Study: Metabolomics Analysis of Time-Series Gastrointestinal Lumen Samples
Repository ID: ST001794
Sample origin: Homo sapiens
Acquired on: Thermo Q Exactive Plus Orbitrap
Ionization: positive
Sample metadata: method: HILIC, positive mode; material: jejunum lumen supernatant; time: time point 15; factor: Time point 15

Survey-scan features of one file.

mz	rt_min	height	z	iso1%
61.0399	0.78	5.2e5	-	-
123.1000	0.78	8.6e5	-	-
74.0965	0.79	2.5e6	-	-
102.1280	0.79	1.3e6	-	-
144.9824	0.80	1.4e6	-	-
124.0872	0.80	3.7e5	-	-
214.1465	0.80	5.8e5	1	11
74.0965	0.81	2.4e6	-	-
88.1122	0.81	8.9e5	-	-
101.0792	0.81	5.7e5	-	-
214.0315	0.81	6.4e5	-	-
101.0792	0.84	6.1e5	-	-
61.0400	0.84	4.9e5	-	-
88.1122	0.85	9.0e5	-	-
77.0387	0.85	1.5e6	1	6
214.0350	0.85	4.3e5	-	-
491.2929	0.87	7.7e5	1	33
536.3510	0.87	3.6e5	1	35
198.1809	0.88	2.7e5	-	-
77.0386	0.88	1.6e6	1	7
214.1091	0.88	2.8e5	-	-
74.0965	0.89	2.4e6	-	-
61.0399	0.91	5.5e5	-	-
144.9824	0.91	1.3e6	-	-
102.1279	0.91	1.3e6	-	-
214.0296	0.91	3.6e5	-	-
60.0447	0.92	7.9e5	-	-
758.2232	0.93	4.0e5	-	-
759.2241	0.93	3.3e5	1	76
610.1853	0.94	1.7e6	1	52
647.4602	0.94	1.4e6	1	48
684.2040	0.94	5.5e5	-	-
685.2050	0.94	4.0e5	-	-
532.4404	0.94	3.8e5	-	-
686.2040	0.94	2.9e5	-	-
73.7153	0.94	2.7e5	-	-
214.1495	0.95	4.6e5	-	-
685.4368	0.95	2.9e5	-	-
214.0297	0.95	3.7e5	-	-
391.2849	0.96	5.3e5	1	27
518.3698	0.96	4.9e5	-	-
245.0121	0.96	3.9e5	-	-
546.4014	0.96	3.2e5	1	31
371.3164	0.96	3.2e5	1	28
152.0709	0.96	3.2e5	-	-
419.3163	0.96	3.1e5	-	-
403.2335	0.97	4.7e5	-	-
356.2800	0.97	3.6e5	-	-
554.1771	0.97	3.3e5	1	37
448.2912	0.97	2.8e5	-	-
436.3430	0.97	2.7e5	-	-
416.3742	0.97	2.4e5	-	-
229.0866	0.97	3.8e5	-	-
219.1018	0.97	2.9e5	-	-
74.0966	0.98	2.2e6	-	-
279.1597	0.98	7.3e5	-	-
123.1004	0.98	7.2e5	-	-
269.2481	0.98	7.0e5	-	-
255.2323	0.98	5.1e5	-	-
149.0237	0.98	4.8e5	-	-
324.2177	0.98	3.9e5	1	22
432.3694	0.98	3.4e5	-	-
314.3059	0.98	3.4e5	-	-
283.2640	0.98	3.1e5	-	-
300.2906	0.98	2.8e5	-	-
241.2166	0.99	6.2e5	-	-
286.2747	0.99	4.0e5	-	-
334.0598	0.99	2.9e5	-	-
272.2589	0.99	2.7e5	-	-
219.1958	1.00	9.7e5	-	-
236.2224	1.00	8.0e5	-	-
227.2010	1.00	6.2e5	-	-
214.1467	1.00	5.5e5	-	-
273.1703	1.00	5.3e5	-	-
290.1969	1.00	4.6e5	-	-
214.0356	1.00	3.7e5	-	-
318.2282	1.00	3.2e5	-	-
336.2904	1.00	3.2e5	-	-
304.2127	1.00	2.9e5	-	-
308.2590	1.00	2.8e5	-	-
293.2481	1.00	2.7e5	-	-
213.1853	1.00	2.5e5	-	-
74.0965	1.01	2.2e6	-	-
292.1760	1.01	1.6e6	1	13
304.1762	1.01	1.5e6	-	-
267.1726	1.01	1.4e6	-	-
113.0599	1.01	5.5e5	-	-
320.2074	1.01	4.5e5	-	-
291.2324	1.01	4.4e5	1	24
215.1278	1.01	4.0e5	-	-
98.9844	1.01	3.9e5	-	-
312.2305	1.01	2.9e5	-	-
334.3324	1.01	4.3e5	-	-
307.2273	1.01	4.1e5	-	-
368.2801	1.01	3.9e5	-	-
352.2855	1.01	3.5e5	-	-
265.2169	1.01	3.5e5	-	-
324.2540	1.01	3.2e5	-	-
237.1855	1.01	3.1e5	-	-
306.3009	1.02	1.7e6	1	17
